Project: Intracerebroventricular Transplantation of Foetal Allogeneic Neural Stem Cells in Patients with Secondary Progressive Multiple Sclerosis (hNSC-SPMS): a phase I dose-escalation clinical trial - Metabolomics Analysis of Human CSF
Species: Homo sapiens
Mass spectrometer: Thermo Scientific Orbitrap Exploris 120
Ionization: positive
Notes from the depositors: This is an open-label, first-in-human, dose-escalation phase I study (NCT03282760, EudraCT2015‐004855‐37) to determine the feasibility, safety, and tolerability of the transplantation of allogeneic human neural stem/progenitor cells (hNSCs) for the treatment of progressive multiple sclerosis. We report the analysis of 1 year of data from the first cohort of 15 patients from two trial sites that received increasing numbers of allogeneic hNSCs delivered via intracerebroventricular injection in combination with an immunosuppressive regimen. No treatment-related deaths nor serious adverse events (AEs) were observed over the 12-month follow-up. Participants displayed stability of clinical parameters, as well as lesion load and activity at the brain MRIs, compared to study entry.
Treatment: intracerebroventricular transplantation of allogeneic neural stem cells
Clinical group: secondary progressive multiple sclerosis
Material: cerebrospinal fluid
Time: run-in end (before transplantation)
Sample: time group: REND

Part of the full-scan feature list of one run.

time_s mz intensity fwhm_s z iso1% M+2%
166 785.5903 1.8e5 16 - - -
166 819.2127 1.6e5 4 - - -
166 308.0258 1.2e5 4 - - -
166 153.1386 6.1e4 13 - - -
166 817.2135 6.6e5 4 - - -
166 702.2140 5.9e5 5 1 56 44
166 877.1890 4.9e5 5 - - -
166 721.1852 4.5e5 3 1 61 44
166 247.1666 3.8e5 11 - - -
166 879.1878 3.2e5 5 - - -
166 876.2672 2.9e5 3 - - -
166 877.2673 2.6e5 3 - - -
166 614.4842 2.4e5 2 1 32 -
166 427.2456 1.2e5 1 - - -
166 881.1865 8.9e4 5 1 47 -
166 876.1783 4.7e4 4 - - -
167 716.2298 4.5e5 3 1 69 51
167 102.1279 2.2e5 14 - - -
167 88.1122 8.8e4 5 - - -
167 88.0758 7.3e4 10 - - -
167 112.1122 5.9e4 7 - - -
167 570.4580 2.0e5 1 - - -
167 667.1771 1.2e5 4 - - -
167 447.1847 8.2e4 1 - - -
167 540.1243 5.5e5 1 1 31 25
167 878.1894 4.3e5 5 - - -
167 818.2140 3.7e5 4 - - -
167 469.3136 3.4e5 1 - - -
167 312.3262 1.3e5 2 - - -
167 565.0826 1.2e5 1 - - -
167 924.1952 8.5e4 5 1 93 50
167 595.1554 6.9e4 5 - - -
167 583.0930 5.7e4 1 - - -
167 820.2116 5.7e4 5 - - -
167 352.3211 5.4e4 2 - - -
167 731.6071 5.2e4 5 - - -
167 523.0977 3.2e5 1 1 34 23
167 576.4167 2.0e5 3 1 22 -
167 374.3030 1.3e5 3 1 28 -
167 811.6693 9.6e4 4 1 51 -
167 613.0673 8.9e4 2 - - -
167 697.0758 8.8e4 1 - - -
168 619.4396 3.7e5 3 1 25 -
168 339.3452 1.1e5 3 - - -
168 175.0341 6.9e4 1 - - -
168 698.0764 6.6e4 1 1 69 -
168 242.9254 6.5e4 2 - - -
168 135.0030 7.8e5 1 - - -
168 114.0735 7.1e5 1 - - -
168 876.5707 6.6e5 2 1 55 19
168 780.5520 6.5e5 2 1 46 -
168 429.0888 6.1e5 2 1 32 21
168 401.0755 6.1e5 2 1 25 18
168 498.9014 6.1e5 2 - - -
168 415.0368 5.9e5 1 1 29 17
168 270.9778 5.2e5 2 - - -
168 391.0912 4.7e5 2 1 19 16
168 216.9227 4.7e5 2 - - -
168 900.5706 4.3e5 2 1 50 21
168 171.9430 3.8e5 1 - - -
168 467.1239 3.4e5 2 1 27 -
168 816.5883 2.4e5 2 1 49 -
168 447.1000 2.3e5 2 1 28 25
168 874.5551 2.2e5 1 1 53 -
168 790.5726 2.1e5 2 1 55 -
168 73.0465 2.1e5 2 - - -
168 918.5424 2.0e5 2 1 58 22
168 944.5579 1.7e5 2 1 50 -
168 818.6045 1.7e5 2 1 45 19
168 766.5728 1.6e5 2 1 41 -
168 173.9412 1.6e5 1 - - -
168 80.9479 1.5e5 1 - - -
168 553.1005 1.5e5 2 1 47 -
168 833.6517 1.5e5 2 1 45 -
168 848.5393 1.4e5 2 1 40 -
168 218.9198 1.4e5 2 - - -
168 835.6673 1.3e5 2 1 47 -
168 856.5834 1.3e5 2 1 53 -
168 792.5894 1.3e5 2 1 75 -
168 382.0446 1.2e5 2 - - -
168 420.8851 1.1e5 2 - - -
168 352.8977 1.1e5 2 - - -
168 474.9399 1.1e5 2 - - -
168 406.9526 1.1e5 1 - - -
168 756.5521 1.0e5 2 1 48 -
168 448.1168 1.0e5 2 - - -
168 769.5930 1.0e5 2 - - -
168 472.9021 9.9e4 4 - - -
168 807.6356 9.3e4 2 - - -
168 858.5983 9.1e4 2 1 45 -
168 764.5573 9.0e4 2 1 30 -
168 503.1623 8.9e4 1 - - -
168 535.1707 8.4e4 1 - - -
168 814.5731 7.8e4 1 1 56 -
168 132.9873 7.6e4 2 - - -
168 120.9874 7.2e4 2 - - -
168 753.5886 7.2e4 1 1 54 -
168 414.1070 7.2e4 1 - - -
168 842.6037 7.0e4 1 - - -
168 339.1580 6.9e4 1 - - -
168 840.5880 6.6e4 1 - - -
168 147.0643 5.9e4 1 - - -
168 844.6187 5.8e4 2 - - -
168 763.5953 5.4e4 2 - - -
168 862.5550 5.4e4 2 - - -
168 107.9670 5.3e4 2 - - -
168 768.5527 4.9e4 1 - - -
168 136.0482 4.7e4 3 - - -
168 575.4133 6.1e5 2 - - -
168 473.1152 4.1e5 2 1 30 20
168 794.5677 2.2e5 4 - - -
168 359.0286 1.6e5 2 - - -
168 968.5587 7.4e4 2 - - -
168 338.9651 6.3e4 2 - - -
168 326.9668 5.4e4 1 - - -
168 504.1581 5.2e4 2 - - -
168 338.3418 4.8e5 3 - - -
168 789.6200 5.3e4 4 - - -
169 763.0839 1.5e5 1 1 49 -
169 570.4578 1.2e5 1 - - -
169 711.1281 1.1e5 1 1 46 50
169 838.8388 4.7e4 7 3 79 -
169 875.1790 4.6e4 2 - - -
169 482.4054 4.3e5 3 1 33 -
169 526.4316 2.8e5 1 1 31 -
169 505.0870 1.3e5 2 1 33 -
169 723.1832 1.1e5 2 - - -
169 862.2017 9.7e4 2 - - -
169 878.2837 9.2e4 1 - - -
169 140.0683 4.1e5 3 - - -
169 83.0604 2.8e5 2 - - -
169 635.1299 1.9e5 2 1 46 -
169 717.2303 1.6e5 2 - - -
169 808.0771 1.5e5 2 - - -
169 87.0918 1.5e5 2 - - -
169 783.0690 1.0e5 2 1 46 -
169 713.1074 8.7e4 1 1 67 31
169 709.1485 7.4e4 2 1 61 -
169 225.0429 6.2e4 1 - - -
169 798.0926 5.7e4 2 - - -
169 819.5753 5.5e4 2 - - -
170 795.5741 2.8e5 6 2 66 -
170 239.2370 1.6e5 2 - - -
170 437.1934 7.5e4 2 - - -
170 785.0855 7.4e4 2 - - -
170 782.0618 4.7e4 2 - - -
170 785.1466 3.3e5 2 1 68 46
170 905.0801 2.1e5 2 1 80 84
170 820.5827 1.2e5 3 2 108 -
170 353.2662 1.2e5 2 - - -
170 234.1319 9.9e4 2 - - -
170 427.2456 8.0e4 1 - - -
170 800.5838 5.4e4 2 - - -
170 254.6452 5.2e4 1 - - -
170 425.2875 4.8e5 1 1 23 -
170 768.1183 1.5e5 1 1 75 44
170 781.1890 1.0e5 2 1 62 -
170 917.1524 7.2e4 2 1 74 -
170 833.0848 6.5e4 2 1 64 -
170 810.0917 6.1e4 2 - - -
170 575.1260 4.7e4 1 - - -
170 702.2141 3.6e5 3 1 51 37
170 716.2297 2.5e5 2 - - -
170 598.1479 1.3e5 1 - - -
170 727.1230 1.1e5 2 1 62 44
170 718.2277 1.1e5 2 - - -
170 651.1251 9.0e4 1 - - -
170 603.1033 6.7e4 2 - - -
170 879.2844 6.3e4 2 - - -
171 438.3791 5.7e5 3 - - -
171 103.9555 5.4e5 4 - - -
171 394.3528 4.6e5 3 1 30 -
171 247.1666 3.0e5 2 - - -
171 350.3265 1.9e5 1 - - -
171 780.1915 7.9e4 2 - - -
171 167.0553 3.8e5 1 - - -
171 377.3262 9.9e4 2 - - -
171 308.0258 5.8e5 2 - - -
172 73.0465 7.5e5 2 - - -
172 169.0523 2.5e5 2 - - -
172 282.0512 2.5e5 2 - - -
172 315.0930 6.7e5 2 - - -
172 168.0549 4.7e5 2 - - -
172 207.0330 2.2e5 1 - - -
172 191.0708 2.2e5 1 - - -
172 301.0587 2.2e5 2 - - -
172 147.0663 2.1e5 2 - - -
172 241.0743 2.1e5 2 - - -
172 702.8647 2.0e5 3 - - -
172 225.0428 1.9e5 2 - - -
172 298.0818 7.8e5 2 - - -
172 322.0779 5.6e5 2 - - -
172 543.1028 4.4e5 2 - - -
172 568.1917 2.7e5 2 - - -
172 147.0642 2.2e5 2 - - -
172 250.0557 1.9e5 2 - - -
172 79.0291 1.7e5 3 - - -
173 447.1169 5.4e5 3 - - -
173 299.0793 4.9e5 2 - - -
173 617.0908 4.3e5 1 - - -
173 300.0612 3.8e5 2 - - -
173 281.0460 3.2e5 2 - - -
173 249.0584 3.1e5 3 - - -
173 376.0946 3.0e5 2 - - -
173 150.0444 2.9e5 2 - - -
173 151.0418 2.3e5 2 - - -
173 283.0487 2.0e5 2 - - -
173 264.0902 2.6e5 3 - - -
173 540.1245 6.6e5 2 - - -
173 852.2501 3.4e5 1 - - -
173 80.0370 2.2e5 4 - - -
173 174.1277 1.5e5 1 - - -
173 709.1488 7.4e5 1 1 52 30
173 917.1527 4.1e5 1 1 59 40
173 426.2182 3.4e5 1 - - -
173 451.3397 3.3e5 1 - - -
173 702.2139 3.1e5 1 - - -
173 708.1700 2.6e5 1 - - -
173 711.1275 2.6e5 1 - - -
173 69.0447 2.1e5 1 - - -
173 808.0777 2.1e5 2 - - -
173 796.5800 1.6e5 1 - - -
173 912.1970 1.2e5 1 1 72 -
173 145.9792 1.2e5 1 - - -
173 488.1093 1.2e5 12 - - -
174 845.1132 7.0e5 1 1 77 56
174 140.0682 3.2e5 3 - - -
174 727.1225 2.6e5 1 - - -
174 634.8764 1.4e5 8 - - -
174 849.1107 1.0e5 1 - - -
174 729.1216 9.7e4 1 - - -
174 619.0985 5.0e4 1 - - -
174 234.1319 1.7e5 2 2 26 -
174 683.5437 2.2e5 1 1 44 -
174 358.2438 1.7e5 2 - - -
175 421.2538 2.5e5 1 1 16 -
175 239.2369 1.8e5 2 1 17 -
176 140.0683 2.9e5 2 - - -
176 727.1229 2.8e5 1 1 58 36
176 447.0998 1.3e5 2 - - -
176 651.1250 8.3e4 2 - - -
176 792.5896 5.1e4 13 1 61 -
176 785.1468 5.0e5 1 1 54 46
176 355.0700 4.2e5 2 - - -
176 669.1565 3.5e5 1 1 52 37
176 635.1301 2.2e5 1 1 41 35
176 780.1916 1.1e5 1 - - -
176 781.1895 9.6e4 2 - - -
176 782.1895 8.7e4 2 1 59 -
176 357.0669 6.4e4 2 - - -
176 383.2042 6.3e4 22 - - -
176 373.0811 6.1e4 2 - - -
176 858.1851 4.8e4 3 - - -
176 480.1574 2.6e5 11 - - -
176 355.2820 2.0e5 2 1 27 -
176 732.2250 1.4e5 2 1 60 46
176 731.1311 1.0e5 1 - - -
176 725.1229 9.5e4 2 - - -
176 732.1315 8.1e4 1 - - -
176 627.1196 7.6e4 2 - - -
176 913.1979 7.2e4 2 - - -
176 88.1122 6.1e4 8 - - -
176 308.0258 5.5e4 2 - - -
176 123.9645 7.0e5 7 - - -
176 707.1697 4.6e5 7 - - -
176 799.1624 4.4e5 3 1 73 48
176 582.2077 2.4e5 4 1 40 29
176 411.0939 2.1e5 17 - - -
176 575.1057 1.3e5 6 1 43 -
176 427.2205 6.0e4 8 - - -
176 413.0908 5.6e4 5 - - -
177 794.2070 2.3e5 3 1 73 57
177 667.1770 6.3e4 5 - - -
177 466.1276 5.6e4 7 - - -
177 581.1140 5.5e4 2 - - -
177 403.2328 7.1e5 22 1 21 -
177 113.0711 5.9e5 1 - - -
177 163.0978 1.3e5 1 - - -
177 329.1596 1.0e5 5 - - -
177 87.0918 9.3e4 1 - - -
177 785.0857 6.6e4 7 - - -
177 271.2268 6.3e4 7 - - -
177 378.3345 4.6e4 2 - - -
177 124.0871 4.2e5 1 - - -
177 83.0605 3.9e5 1 - - -
177 840.1579 1.5e5 2 1 64 57
177 376.3186 1.1e5 4 1 25 -
177 635.1486 1.0e5 7 1 40 -
177 875.5595 4.8e4 22 - - -
177 145.9792 1.9e5 19 - - -
177 389.1120 5.9e4 11 - - -
177 354.3368 5.3e4 3 - - -
178 147.9774 9.4e4 16 - - -
178 821.5881 7.7e4 9 2 76 -
178 846.1139 7.3e4 2 - - -
178 777.1553 6.0e4 3 1 41 -
178 103.9555 6.0e5 7 - - -
178 619.0986 3.7e5 1 1 47 29
178 614.1430 2.8e5 1 1 44 31
178 703.2145 2.0e5 6 1 66 -
178 338.3419 1.3e5 4 - - -
178 589.4291 8.3e4 3 1 41 -
178 597.1171 7.2e4 2 - - -
178 686.1881 6.2e4 4 1 69 -
178 687.1668 1.7e5 2 1 68 38
178 584.4738 7.0e4 3 1 40 -
178 87.0918 1.7e5 1 - - -
178 775.1569 1.0e5 4 1 72 -
178 608.8771 9.3e4 7 - - -
178 412.0934 5.0e4 9 - - -
179 124.0871 4.0e5 2 - - -
179 685.1875 9.6e4 4 - - -
179 797.0850 8.0e4 7 - - -
179 85.0762 6.1e5 2 - - -
179 105.9537 3.0e5 6 - - -
179 447.0996 2.3e5 2 1 38 28
179 481.1569 8.7e4 9 - - -
179 357.0495 4.9e4 1 - - -
179 429.0888 3.5e5 2 1 26 19
179 247.1666 3.2e5 23 1 16 -
179 797.1831 2.0e5 2 1 55 44
179 545.4029 1.9e5 2 1 39 -
179 669.1565 1.9e5 2 - - -
179 725.1229 1.8e5 2 1 68 60
179 540.4476 1.6e5 2 1 29 -
179 732.2249 1.1e5 2 1 60 -
179 731.1308 1.0e5 2 1 62 -
179 792.2278 9.6e4 3 1 67 47
179 772.5853 9.1e4 12 - - -
179 723.3607 6.4e4 5 1 70 -
179 630.1930 5.7e4 6 - - -
179 110.5219 4.8e4 7 - - -
180 256.2635 1.7e5 1 - - -
180 496.4211 1.7e5 4 1 43 -
180 488.8728 6.2e4 8 - - -
180 113.0711 6.9e5 2 - - -
180 83.0605 4.2e5 1 - - -
180 501.3765 3.7e5 4 1 25 -
180 566.8889 1.7e5 9 - - -
180 540.8897 1.2e5 7 - - -
180 101.0712 1.1e5 2 - - -
180 88.0758 6.8e4 13 - - -
180 165.1135 6.5e4 7 - - -
180 125.0711 6.2e4 4 - - -
180 797.5893 5.9e4 5 - - -
180 357.3007 5.8e4 2 - - -
180 166.0974 5.5e4 2 - - -
180 100.1123 7.1e4 13 - - -
180 482.1539 5.8e4 10 - - -
180 158.0964 9.8e4 22 - - -
181 457.3502 7.4e5 4 1 26 4
181 619.0986 2.5e5 2 1 52 -
181 452.3948 1.3e5 2 1 29 -
181 413.3239 8.1e5 2 1 24 4
181 216.9227 2.0e5 9 - - -
181 111.0204 1.3e5 23 - - -
181 472.9021 9.6e4 7 - - -
181 809.0841 9.1e4 8 - - -
181 218.9197 7.1e4 9 - - -
181 184.9855 6.7e4 7 - - -
181 294.9390 3.5e5 9 - - -
181 408.3684 2.5e5 2 1 26 -
181 795.0691 7.1e4 7 - - -
181 391.3419 5.1e4 2 - - -
181 840.1580 1.5e5 4 - - -
181 841.1584 1.4e5 4 - - -
181 821.0847 9.0e4 8 - - -
182 369.2976 5.7e5 2 1 20 -
182 455.3346 1.6e5 1 - - -
182 695.0970 9.0e4 3 1 49 -
182 789.6205 5.4e4 11 - - -
182 843.1565 5.0e4 4 - - -
182 763.1814 4.9e4 4 1 75 -
182 785.5896 2.6e5 23 - - -
182 364.3422 1.1e5 2 - - -
182 124.0871 3.9e5 1 - - -
182 83.0605 3.0e5 2 - - -
182 746.1547 1.9e5 3 - - -
182 812.6125 1.4e5 14 1 45 -
182 87.0918 1.1e5 1 - - -
182 759.5736 1.0e5 12 - - -
182 325.2714 5.3e4 3 - - -
182 567.0616 4.9e4 1 - - -
183 523.0976 5.8e5 2 1 34 19
183 114.0735 5.8e5 2 1 7 6
183 657.1120 5.4e5 2 1 53 34
183 725.0994 2.7e5 2 1 49 36
183 579.1060 1.3e5 4 1 51 32
183 613.1480 1.3e5 2 - - -
183 639.1015 1.1e5 2 1 52 -
183 877.5743 1.0e5 22 1 42 -
183 618.1535 8.6e4 1 - - -
183 475.0036 8.0e4 2 1 44 -
183 563.0748 7.6e4 2 1 47 -
183 546.1138 7.5e4 1 1 39 -
183 507.0661 5.3e4 2 - - -
183 795.6092 5.0e4 9 - - -
183 568.1919 6.5e4 2 - - -
183 861.0746 6.1e4 2 1 52 -
183 744.5914 5.8e4 9 1 42 -
